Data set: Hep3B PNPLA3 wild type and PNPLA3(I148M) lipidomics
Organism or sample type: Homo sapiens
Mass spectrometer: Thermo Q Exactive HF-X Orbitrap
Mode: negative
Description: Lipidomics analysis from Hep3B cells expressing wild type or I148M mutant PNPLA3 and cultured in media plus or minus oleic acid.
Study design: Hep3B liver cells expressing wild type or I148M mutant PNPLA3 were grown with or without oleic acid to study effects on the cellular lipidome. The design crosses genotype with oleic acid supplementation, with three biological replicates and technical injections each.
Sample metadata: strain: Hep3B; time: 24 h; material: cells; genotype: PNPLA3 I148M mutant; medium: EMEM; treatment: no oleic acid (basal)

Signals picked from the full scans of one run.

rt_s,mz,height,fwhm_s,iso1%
328,357.280,8.1e4,11,39
328,304.914,7.1e4,24,-
328,744.598,5.5e4,17,-
328,294.179,4.8e4,18,-
329,839.619,1.4e5,19,-
329,637.432,4.7e4,13,-
329,841.623,4.5e4,14,-
330,368.961,9.6e4,25,-
330,362.942,4.6e4,20,-
331,348.954,5.0e4,6,-
331,760.586,4.1e4,27,-
352,210.969,5.2e4,96,-
356,533.292,5.4e4,6,34
362,622.409,6.9e4,17,34
365,534.356,2.7e5,9,37
365,596.393,2.2e5,17,37
368,300.096,2.0e5,208,-
370,811.582,9.6e4,26,55
371,717.612,3.9e4,16,29
372,839.618,6.9e4,17,-
373,760.585,4.2e4,18,-
373,738.583,3.9e4,17,-
373,727.648,3.9e4,19,-
374,859.587,2.5e5,20,63
374,736.585,1.3e5,17,-
374,715.613,7.7e4,26,-
375,742.632,1.1e5,25,58
375,446.376,7.8e4,11,40
379,467.214,5.7e4,8,40
379,840.621,4.5e4,17,-
379,560.372,4.2e4,7,-
379,581.207,4.0e4,8,49
385,521.240,4.9e4,8,33
386,407.247,6.4e4,8,30
389,299.919,2.4e5,4,-
389,222.878,1.8e5,6,-
389,232.931,1.2e5,4,-
389,804.576,9.8e4,4,45
389,219.878,8.6e4,8,-
389,224.880,7.3e4,4,-
389,218.877,6.0e4,4,-
389,210.883,6.0e4,4,-
389,221.878,5.2e4,24,-
389,568.362,4.9e4,4,35
389,830.593,4.7e4,7,60
390,738.583,4.8e4,31,-
405,580.398,3.8e4,17,-
409,327.290,5.9e4,5,-
409,548.372,5.2e4,6,-
413,494.362,1.5e5,9,23
416,582.414,9.2e4,14,-
420,409.311,1.1e5,15,32
420,839.487,7.8e4,6,65
425,214.430,6.0e4,24,-
425,811.582,1.7e5,12,-
426,446.905,8.3e4,13,-
426,1043.050,4.0e4,18,-
427,232.986,1.8e5,16,-
427,264.934,9.6e4,11,-
427,815.487,9.4e4,6,52
427,452.923,7.0e4,12,-
427,760.585,5.3e4,14,-
427,588.898,4.3e4,11,-
428,841.628,1.5e5,10,49
428,520.910,1.2e5,12,-
428,316.948,1.2e5,11,-
428,378.918,1.2e5,11,-
428,812.585,9.8e4,11,-
428,582.881,6.5e4,13,-
428,221.154,4.3e4,9,-
428,508.876,4.0e4,8,-
428,227.981,3.8e4,14,-
429,725.642,3.6e5,42,44
429,735.582,2.7e5,76,50
429,839.619,2.0e5,10,70
429,283.264,1.8e5,5,26
429,742.632,1.7e5,42,50
429,309.280,1.2e5,5,29
429,383.189,9.5e4,9,24
429,294.950,9.2e4,12,13
429,715.613,8.9e4,32,45
429,514.893,8.6e4,11,-
429,399.184,7.4e4,8,-
429,743.595,7.1e4,55,-
429,773.641,6.3e4,15,73
429,300.975,6.0e4,11,-
429,473.282,5.9e4,6,44
429,304.914,5.9e4,10,-
429,486.997,5.3e4,88,-
429,1045.066,5.0e4,11,-
429,274.977,4.7e4,11,-
429,226.965,4.7e4,5,-
429,425.200,4.4e4,3,-
429,227.092,4.3e4,11,-
429,481.332,4.3e4,11,-
429,857.571,3.9e4,16,-
429,239.092,3.8e4,9,-
430,368.961,8.0e4,14,-
430,207.088,4.8e4,11,-
435,789.472,4.0e4,6,36
